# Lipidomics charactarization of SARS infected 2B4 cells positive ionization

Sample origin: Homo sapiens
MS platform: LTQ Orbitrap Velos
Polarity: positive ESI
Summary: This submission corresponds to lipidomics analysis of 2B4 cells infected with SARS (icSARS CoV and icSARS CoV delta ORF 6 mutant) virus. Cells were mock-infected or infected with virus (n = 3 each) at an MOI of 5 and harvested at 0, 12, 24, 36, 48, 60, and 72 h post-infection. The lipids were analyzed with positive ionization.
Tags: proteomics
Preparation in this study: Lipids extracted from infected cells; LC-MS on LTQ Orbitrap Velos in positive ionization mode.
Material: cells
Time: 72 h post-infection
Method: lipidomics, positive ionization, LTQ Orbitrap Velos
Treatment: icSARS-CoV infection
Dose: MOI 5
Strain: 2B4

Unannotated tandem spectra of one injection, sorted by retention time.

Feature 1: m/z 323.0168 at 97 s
98.9839:1 175.0012:1 223.0381:3 251.0324:12 252.0365:2 252.9216:1 276.1883:1 295.0222:16 296.0260:2 304.0226:13 305.0258:8 321.3082:1 323.0167:100

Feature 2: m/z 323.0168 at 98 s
209.0169:9 211.0336:8 248.1001:7 249.1998:7 263.1778:15 267.1054:11 277.1578:13 279.0287:11 280.9407:8 288.0099:12 295.1745:11 304.2702:18 305.1315:100 306.0413:20

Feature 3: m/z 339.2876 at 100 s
109.1244:5 177.1377:6 247.2999:5 265.1907:9 279.0799:11 283.1427:9 295.1715:4 296.1649:5 297.0989:5 303.3419:18 304.2975:23 321.2131:100 322.2190:68 330.6710:5

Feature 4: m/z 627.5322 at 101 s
269.2242:6 325.2416:5 341.2731:100 342.2199:5 395.2964:6 442.3002:6 584.3589:6 609.3372:31 610.2770:30 611.3820:9 615.7496:29 616.5219:6 618.4910:10 619.6136:6

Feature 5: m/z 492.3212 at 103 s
336.9954:5 339.2081:6 418.1752:6 431.1690:7 436.2693:11 449.2296:5 451.0936:5 457.1743:13 470.9108:13 474.1128:93 475.1718:100 480.9150:7 483.2220:21 483.9495:23

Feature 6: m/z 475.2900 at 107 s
363.2054:11 415.1961:4 416.1928:22 419.1826:100 419.8143:2 457.2032:11 458.1486:6 465.9088:3 466.8124:3

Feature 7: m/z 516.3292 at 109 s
373.1208:16 404.3161:12 417.2566:12 457.1835:15 460.2335:18 462.5141:13 472.3091:21 474.2794:11 481.1434:17 489.1733:12 498.2485:85 499.3227:100 506.8691:18 507.9409:21

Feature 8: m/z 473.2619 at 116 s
357.2501:10 375.1478:17 397.3645:16 411.0217:12 413.0798:45 416.2405:19 417.2506:33 429.1299:14 431.1517:32 445.3011:11 455.1820:100 456.1074:60 464.3403:62 465.1490:18

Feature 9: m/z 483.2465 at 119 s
125.1261:4 199.1311:5 227.0995:10 415.1764:100 421.1489:4 423.1907:6 439.2000:6 441.4592:4 447.1355:7 448.3133:4 465.1325:91 466.1125:23 474.1592:9 474.8904:6

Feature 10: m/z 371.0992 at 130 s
91.0570:13 111.0438:5 129.0535:8 133.0845:4 144.8497:3 149.0443:5 153.9967:3 172.1738:3 266.9980:4 268.2624:12 268.9788:8 285.0079:100 299.0620:5 355.0675:40

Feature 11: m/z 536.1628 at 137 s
91.0571:2 149.0441:44 167.0545:14 221.0830:10 223.0624:8 239.0938:6 281.0497:63 299.0601:100 326.9633:4 341.0157:7 344.9745:25 359.0266:15 415.0341:35 520.9142:9

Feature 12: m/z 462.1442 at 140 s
345.3378:5 389.4724:2 402.1521:3 417.3131:6 418.2342:9 426.1922:3 427.2509:4 429.1198:2 431.2200:3 444.0333:35 445.0640:100 445.7826:2 453.1599:7 453.7955:5

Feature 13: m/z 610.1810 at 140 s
91.0570:3 149.0440:15 167.0541:3 221.0829:28 239.0936:13 268.9771:3 281.0496:14 285.0080:37 299.0603:21 344.9746:5 355.0677:100 400.9810:9 415.0334:7 418.9915:6

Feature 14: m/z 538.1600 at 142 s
149.0441:68 151.0410:20 167.0544:24 281.0498:58 282.0498:27 283.0468:67 299.0602:76 300.0606:40 301.0571:100 346.9724:34 417.0320:56 460.9481:21 521.9150:47 522.9141:27

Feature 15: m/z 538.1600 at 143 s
281.0386:9 282.0243:5 283.0427:12 433.3047:3 505.0792:41 519.5895:6 520.3333:23 521.1398:100 522.0601:3 529.1549:3

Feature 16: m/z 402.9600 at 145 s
201.1538:11 283.2364:27 284.2220:10 285.1001:8 313.2325:10 330.1678:17 331.2823:9 347.2661:10 359.1002:12 384.2126:26 385.1036:100 386.1259:40 387.1050:18 387.9853:27

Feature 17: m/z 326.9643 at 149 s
98.9837:49 109.1010:1 120.0471:3 153.0689:6 174.9912:5 229.1004:2 233.0350:10 251.0449:3 268.9767:3 285.0072:4 308.0605:6 309.0631:3 311.9375:2 326.9615:100

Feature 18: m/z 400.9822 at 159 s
129.0451:5 201.0616:97 255.0963:14 300.2613:7 301.2348:5 311.1402:26 327.0883:5 329.1193:100 365.1875:6 382.4589:8 383.1958:68 384.0533:12 386.0375:13 391.8098:6

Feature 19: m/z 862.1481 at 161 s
602.5223:4 663.5591:7 677.3948:15 802.8243:8 809.2360:13 815.1132:12 826.1551:4 827.1817:38 844.3239:22 845.1887:100 845.8008:5 847.8532:6 849.4393:14 852.7060:5

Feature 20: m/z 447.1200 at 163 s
141.1718:3 343.0754:4 403.3985:6 412.1057:2 416.2094:11 428.2254:4 429.0979:46 430.1567:21 431.1036:100 431.9883:2

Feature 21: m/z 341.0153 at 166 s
171.1584:5 267.2521:5 269.0799:3 279.1135:4 281.2007:6 284.2099:4 285.2290:9 305.2256:4 322.0923:11 323.0496:100 324.1538:12 325.0669:10 325.9610:13 332.3092:4

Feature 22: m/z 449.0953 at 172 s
351.2473:4 377.2069:4 389.2511:7 393.0725:21 395.2737:7 405.1828:4 406.3148:4 413.3009:7 419.2961:4 430.1944:11 431.2186:51 432.0648:100 433.0872:51 439.6893:10

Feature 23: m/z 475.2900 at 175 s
363.1407:14 415.1611:5 416.2360:20 419.1853:100 431.3404:2 457.1692:14 458.1118:6 466.0528:3

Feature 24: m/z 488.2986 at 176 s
401.0077:10 415.2365:100 428.1973:9 444.2076:16 445.1733:13 446.1292:10 452.4248:18 453.3632:15 470.3454:66 471.1736:66 472.1255:10 477.0802:10 479.1277:25 480.0335:19

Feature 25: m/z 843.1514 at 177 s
411.0587:71 412.0427:100 808.1143:44

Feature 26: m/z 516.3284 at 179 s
102.1273:100 111.8625:3 124.9581:2 186.9327:3 197.2519:2 200.0053:3 227.2445:3 228.0729:2 295.2156:3 329.7108:2 386.7696:3 453.2349:3 487.1175:4

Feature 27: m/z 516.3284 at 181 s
460.2054:15 463.0571:12 471.1464:8 472.1404:8 473.1812:17 474.1726:9 480.1023:16 481.2113:28 483.5433:8 494.1891:10 498.2020:79 499.2609:100 507.1075:22 507.9813:13

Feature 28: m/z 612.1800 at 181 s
91.0571:30 149.0439:61 221.0827:61 239.0930:35 281.0500:21 285.0078:100 286.0084:38 287.0049:74 299.0597:37 301.0573:32 355.0670:47 357.0654:84 402.9789:28 595.1108:56

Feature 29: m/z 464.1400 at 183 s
106.0584:9 120.1565:13 169.0900:11 188.1734:11 196.2470:10 237.1525:10 343.3818:14 361.0113:14 404.9380:100 415.4512:12 446.0001:35 446.6559:13 451.9395:11

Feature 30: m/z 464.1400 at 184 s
197.0260:9 310.2935:6 390.3098:5 397.9258:5 404.2768:9 420.3135:6 422.1059:5 446.1356:88 447.1466:100 450.5114:8 453.1067:10 455.0887:17 455.9547:10 457.1809:6

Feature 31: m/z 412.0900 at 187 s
209.1918:7 227.0464:31 350.1147:4 366.2298:3 367.2179:4 368.1510:6 369.2672:5 376.2518:3 377.2743:6 382.3463:4 394.2094:46 395.1139:100 403.4393:7 404.2755:2

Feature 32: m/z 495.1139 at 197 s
327.2152:8 354.9073:9 377.2795:10 421.2234:10 433.1549:7 435.1467:15 449.2455:9 451.8956:7 453.1172:19 472.9735:24 476.2791:19 477.2345:100 478.2339:31 486.8445:15

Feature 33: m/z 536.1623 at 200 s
149.0440:42 167.0546:13 221.0830:10 223.0623:9 225.0418:3 239.0934:5 281.0497:60 299.0601:100 326.9656:3 341.0157:8 344.9743:25 359.0263:15 415.0341:36 520.9158:8

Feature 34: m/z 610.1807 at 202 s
91.0569:11 149.0439:31 167.0543:11 221.0829:48 225.0408:6 239.0934:25 268.9778:7 281.0494:25 285.0078:100 299.0597:38 344.9745:15 355.0673:80 400.9820:18 418.9940:14

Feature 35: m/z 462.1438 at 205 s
403.0027:3 416.4371:2 418.2251:2 427.2383:2 443.1260:3 444.1815:16 445.0943:100 452.7234:4 453.4273:2

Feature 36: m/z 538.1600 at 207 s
149.0441:71 151.0409:21 167.0545:22 281.0497:60 282.0502:25 283.0468:67 299.0602:85 300.0612:42 301.0572:100 346.9720:36 417.0326:64 460.9489:25 521.9162:38 522.9141:26

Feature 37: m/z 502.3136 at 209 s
121.0272:62 133.0861:71 159.0746:48 228.2293:50 316.7845:62 325.9470:49 361.2700:88 395.0609:74 395.1395:49 441.4026:50 485.1194:100

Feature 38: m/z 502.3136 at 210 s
281.0272:8 361.2487:30 415.2191:15 442.3479:6 456.1179:4 458.3827:4 459.3484:6 466.1381:8 467.2435:10 484.2148:55 485.3104:100 493.1339:11 493.9231:9 496.2263:7

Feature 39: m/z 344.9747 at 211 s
170.0583:8 196.0604:6 217.1023:6 226.2158:9 269.9768:8 288.2889:24 308.3029:7 313.2193:12 317.0893:34 326.0716:14 326.9657:12 327.0709:100 327.2323:16 344.9708:60

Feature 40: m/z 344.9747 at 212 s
288.2473:4 313.2715:2 315.0225:4 326.1520:11 327.1109:100 328.1431:7 328.9941:20 336.4120:2

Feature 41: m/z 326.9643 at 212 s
95.0854:1 98.9839:16 153.0692:2 156.9478:1 174.9914:2 233.0353:4 251.0458:2 268.9777:2 285.0091:4 286.0081:1 308.0606:5 309.0621:2 311.9400:2 326.9627:100

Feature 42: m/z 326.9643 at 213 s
133.0953:8 174.9485:8 177.0649:5 227.1274:3 239.2131:5 250.9527:100 253.0726:6 267.2700:5 271.2040:3 283.1860:3 297.0680:5 308.2192:7 309.1566:29 310.1353:6

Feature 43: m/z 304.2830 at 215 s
122.1098:55 218.9233:6 244.0976:6 245.1093:6 256.2833:44 257.2187:6 259.1775:6 269.1167:7 277.1644:10 286.1447:100 287.1271:76 288.1852:6 295.1523:8 296.2165:8

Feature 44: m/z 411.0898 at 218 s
132.9894:8 274.8867:49 317.8540:8 346.0885:13 348.7184:8 351.2352:9 355.3606:7 369.0831:37 375.0787:16 393.2169:100 394.2570:48 401.8625:21 402.9687:15 404.8875:13

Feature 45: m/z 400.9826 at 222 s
128.9385:8 199.2217:5 201.0556:84 255.0835:9 299.1792:11 300.1306:24 301.2137:17 311.1129:19 329.1298:100 383.1849:67 384.1216:14 385.9457:13 391.9940:11 392.7979:19

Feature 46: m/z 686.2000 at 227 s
340.9550:9 341.9808:9 343.0006:14 355.0883:15 356.1046:7 357.1670:15 429.0691:50 430.0626:49 431.0789:100 601.7716:8 642.5226:4 668.4070:10 669.3006:9 674.5502:6

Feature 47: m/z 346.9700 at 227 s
108.0438:100 127.1650:5 203.9492:6 218.8681:6 269.9759:12 311.0407:12 329.0500:64

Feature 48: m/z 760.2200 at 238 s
184.0141:89 281.0108:77 282.0812:35 283.0319:27 340.9872:22 429.1066:34 431.1344:39 503.0964:35 504.2144:34 505.0404:100 606.6298:19 718.3266:17 742.5221:40 743.3345:37

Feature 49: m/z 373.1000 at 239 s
132.9783:7 177.1207:4 178.0737:5 187.1677:4 232.2466:5 284.2435:5 311.1628:4 327.0817:4 329.1706:9 354.4346:6 355.2111:24 356.1170:12 357.0118:100 364.3399:12

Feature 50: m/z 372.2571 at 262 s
133.0241:3 177.0518:3 178.0435:3 307.1060:2 325.1466:3 328.1508:2 354.1412:11 355.1641:100 356.0265:28 363.2191:12

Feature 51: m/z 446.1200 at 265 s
342.0739:2 411.1812:4 428.3897:10 429.2451:65 430.0524:46 430.7007:2 437.1302:100 437.8055:32

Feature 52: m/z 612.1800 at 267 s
149.0441:19 221.0829:36 223.0796:14 239.0935:15 281.0489:12 285.0079:30 286.0088:13 287.0050:28 299.0596:17 301.0573:12 355.0678:61 356.0684:41 357.0653:100 417.0325:12

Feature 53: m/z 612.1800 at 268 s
221.1145:4 280.9803:5 283.0740:5 355.0120:58 356.0481:33 357.0046:100 357.9571:4 371.1126:3 373.1129:6 579.1089:9 594.1531:14 595.1829:12 596.1805:3 603.7177:5

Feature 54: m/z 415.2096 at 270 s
119.0444:100 126.9807:8 133.0178:15 177.0716:9 221.0674:5 265.1109:4 277.0616:8 295.1044:31 309.1297:5 327.0949:7 371.1241:6 397.1988:11 406.4129:75 407.1742:5

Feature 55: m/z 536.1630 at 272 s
149.0441:55 167.0545:16 221.0830:11 223.0621:7 225.0417:7 239.0935:6 281.0496:63 299.0600:100 326.9631:5 341.0156:7 344.9742:34 359.0266:13 415.0337:12 520.9157:6

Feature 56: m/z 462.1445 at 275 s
371.2856:3 396.9085:2 402.2244:2 432.3204:4 444.1726:28 445.1710:100 453.0031:12 453.7985:4

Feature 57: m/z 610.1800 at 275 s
91.0570:4 133.0852:6 149.0440:14 167.0543:4 221.0829:26 239.0932:13 281.0495:13 285.0078:38 299.0600:21 344.9743:6 355.0675:100 400.9821:10 415.0331:9 418.9920:6

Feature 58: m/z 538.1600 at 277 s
149.0441:72 151.0409:18 167.0548:24 281.0495:47 282.0496:21 283.0467:54 299.0602:83 300.0605:39 301.0571:100 346.9726:33 361.0238:16 417.0321:61 521.9147:20 522.9142:17

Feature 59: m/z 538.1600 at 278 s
281.0270:8 282.0059:3 282.9794:11 505.1053:35 519.2833:2 520.3508:19 521.1313:100 522.0613:3 529.5673:4

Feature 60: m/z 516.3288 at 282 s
379.8377:21 430.9042:10 460.2715:6 472.3755:10 473.2962:9 481.2365:33 486.1142:8 488.0369:10 498.2811:65 499.2335:100 505.0770:7 507.5494:30 508.3459:16 516.3332:12

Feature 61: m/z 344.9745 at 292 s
108.0438:61 112.0988:12 217.0242:4 226.2152:4 243.0044:4 258.0287:16 268.9768:48 270.9557:15 293.0141:4 294.9924:4 302.0186:6 310.0391:34 317.0892:3 328.0489:100

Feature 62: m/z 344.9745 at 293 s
239.0503:4 301.9589:29 311.1060:2 327.2696:16 328.0577:100 329.1277:23 330.0135:4 336.8016:3

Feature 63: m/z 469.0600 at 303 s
334.9608:15 355.0284:100 383.1407:3 425.2066:3 451.2533:17 452.2711:4 460.3853:41 461.2377:3

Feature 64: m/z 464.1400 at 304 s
110.0893:12 133.8877:8 136.9908:8 138.0107:10 157.1638:11 164.9205:13 180.8925:25 229.8165:10 255.2241:10 322.8243:22 344.9714:10 385.3899:10 404.9393:100 406.9149:18

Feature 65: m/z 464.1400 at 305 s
340.2760:5 404.2289:3 408.4873:4 429.2805:19 434.3186:8 441.9951:4 446.0508:66 447.1831:100 452.9405:31 455.1638:17 455.8582:9 456.7909:5 457.9548:5 458.7227:8

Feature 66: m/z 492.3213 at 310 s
377.9810:3 378.9525:8 397.9178:6 398.8480:55 416.8336:8 431.9450:6 433.8246:2 449.9462:3 450.8719:59 451.7879:9 468.9657:11 474.8426:100 475.8220:39 483.2545:3

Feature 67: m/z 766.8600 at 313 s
482.8928:6 485.8716:10 653.2214:12 669.5427:6 672.7560:13 690.7463:7 706.9145:15 713.2842:9 724.9414:6 725.7961:56 743.9057:8 748.6179:20 749.6232:100 750.6068:10

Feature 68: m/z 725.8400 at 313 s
611.9336:3 631.7999:2 684.7750:100 702.8531:17 707.6738:5 708.6787:47

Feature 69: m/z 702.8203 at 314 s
132.9755:4 180.1463:5 217.1973:4 230.9051:28 248.9157:57 266.9257:29 324.8895:13 327.3924:4 342.9013:71 360.9117:100 365.7216:4 378.9203:7 431.6970:4 529.0084:5

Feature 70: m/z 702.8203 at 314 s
324.8708:4 418.8369:46 436.9295:5 514.8915:2 589.0710:5 608.7703:100 626.8359:14 661.8541:4 684.5206:3 685.7561:6

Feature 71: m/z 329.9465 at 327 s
163.1565:4 215.1950:3 253.0508:5 254.0574:7 255.1854:3 283.2457:4 286.1273:4 288.9346:51 299.1438:3 306.9447:4 311.2917:29 312.1147:100 313.0262:19 321.0420:11

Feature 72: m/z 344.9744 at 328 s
156.8870:30 170.9563:9 171.9920:33 174.8977:100 192.9079:22 231.0046:42 268.8839:92 286.0087:11 286.8944:98 288.2878:25 304.9038:21 326.0701:33 327.0712:96 344.9725:20

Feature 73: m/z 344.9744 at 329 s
231.0972:5 249.0006:5 250.9440:19 283.0671:4 301.1816:5 303.9516:3 309.2151:3 313.2138:3 315.0398:5 317.1868:3 326.1422:15 327.1281:100 328.1425:36 329.0643:19

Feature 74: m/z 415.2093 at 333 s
91.0536:3 119.0428:100 126.9534:8 133.0198:7 151.0885:2 247.0096:3 259.0216:2 277.0484:8 279.0743:4 295.0849:27 397.0785:8 398.0605:5 406.4237:31 407.1832:2

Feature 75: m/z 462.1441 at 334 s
115.9636:26 119.0845:27 120.0884:26 197.9510:34 268.9215:56 274.8780:26 286.9313:26 291.9371:76 292.8889:31 362.9078:47 386.8734:30 402.9604:100 404.9412:86 444.0242:62

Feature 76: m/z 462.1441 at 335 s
119.0870:4 347.9463:5 367.8770:39 368.9623:6 385.8746:6 402.6814:10 419.6942:5 420.8607:24 427.1315:3 444.0370:33 445.0190:100 445.7517:6 452.8875:4 453.8029:7

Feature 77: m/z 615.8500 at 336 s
359.1333:2 501.2039:2 502.1193:7 554.9585:5 556.0434:4 573.2916:2 574.8054:100 580.1055:4 592.7924:18 597.4031:15 598.0413:36 598.8041:14 599.4531:5 606.9351:5

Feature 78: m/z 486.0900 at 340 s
371.1688:4 372.0458:20 425.2006:3 443.8768:4 444.8443:58 450.2028:4 451.2629:8 462.8141:7 467.3118:9 468.1299:44 468.9407:100 469.8569:15 477.0312:10 477.8679:7

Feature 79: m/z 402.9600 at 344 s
283.2996:17 288.9272:31 308.8748:58 326.9192:17 331.2798:9 360.7786:10 361.9433:9 373.1244:9 384.2344:14 385.2104:100 386.0895:61 386.8566:10 387.9306:24 394.4442:17

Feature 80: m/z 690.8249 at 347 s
158.9794:17 554.9454:30 577.0477:38 596.8264:100 649.8395:11 652.5842:12 654.8428:9 655.4655:15 664.7443:10 668.9172:20 672.4878:54 673.2425:66 674.0855:39 681.6006:25

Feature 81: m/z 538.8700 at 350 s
281.0121:7 282.0396:6 282.9968:11 444.8727:5 478.9207:10 496.8438:6 497.8107:68 505.1030:28 506.1136:15 515.7878:12 520.2405:19 521.1470:100 522.0783:56 530.7645:20

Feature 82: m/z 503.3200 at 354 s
281.0692:13 389.0708:11 415.0835:7 459.3928:7 461.8982:100 462.8564:22 473.2331:8 479.8180:16 480.9912:13 485.1575:35 486.1280:41 486.9467:8 494.1877:19 494.9496:51

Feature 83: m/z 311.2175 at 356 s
133.0825:4 177.0813:4 195.0808:6 197.0480:11 209.1736:7 235.1667:5 241.0952:100 251.1369:4 253.1407:6 265.2205:10 281.1423:7 283.1458:5 293.1401:46 294.1625:17

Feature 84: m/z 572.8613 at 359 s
459.0667:22 478.9518:22 513.2968:11 515.3564:8 530.8988:8 531.8036:24 537.2103:15 542.6151:14 543.4197:9 554.2864:16 555.1066:100 556.0826:50 563.7740:18 564.6749:10

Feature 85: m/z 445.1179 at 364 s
158.8946:10 330.9474:3 341.0357:5 350.9000:5 403.8491:13 404.8925:2 421.9551:2 427.2532:14 428.4577:18 429.0803:100 436.7916:78

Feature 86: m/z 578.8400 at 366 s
158.9169:46 465.1565:21 484.9570:13 519.2955:7 537.9307:12 543.3842:10 547.6802:8 549.1096:15 556.5294:8 560.4852:40 561.3412:100 562.0853:32 563.1772:14 570.1241:45

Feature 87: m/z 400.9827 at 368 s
201.0517:69 300.1930:13 301.0868:10 311.1622:24 327.1124:17 329.1233:86 340.9058:10 359.9458:14 365.2229:10 371.1304:23 382.1682:10 383.1359:100 384.1725:39 385.9723:13

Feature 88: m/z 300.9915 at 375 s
195.1062:15 199.0236:11 200.0596:11 201.0976:8 203.1875:10 227.0302:17 245.1267:8 255.1549:24 273.1618:14 282.2609:14 283.1142:100 284.1139:21 291.3570:9 292.2776:13

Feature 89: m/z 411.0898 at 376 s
295.1468:7 297.0231:47 317.0042:8 351.1974:8 353.2256:6 365.2366:7 366.9022:11 375.2959:20 379.2881:6 387.8820:6 393.1094:100 394.0839:37 396.3859:9 402.3990:23

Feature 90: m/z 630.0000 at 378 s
487.9867:5 515.9264:15 569.9390:5 586.2546:3 588.7722:14 589.8672:4 594.0963:3 606.6432:4 611.3656:9 612.2693:17 613.0213:100 614.0911:4 620.2836:3 621.3723:6

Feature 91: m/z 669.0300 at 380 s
554.9830:81 556.1237:13 574.9884:19 607.2589:15 609.2231:53 623.2178:13 625.3370:21 627.8008:50 639.2614:28 650.5282:29 651.3364:100 652.2422:76 659.9672:16 660.8851:14
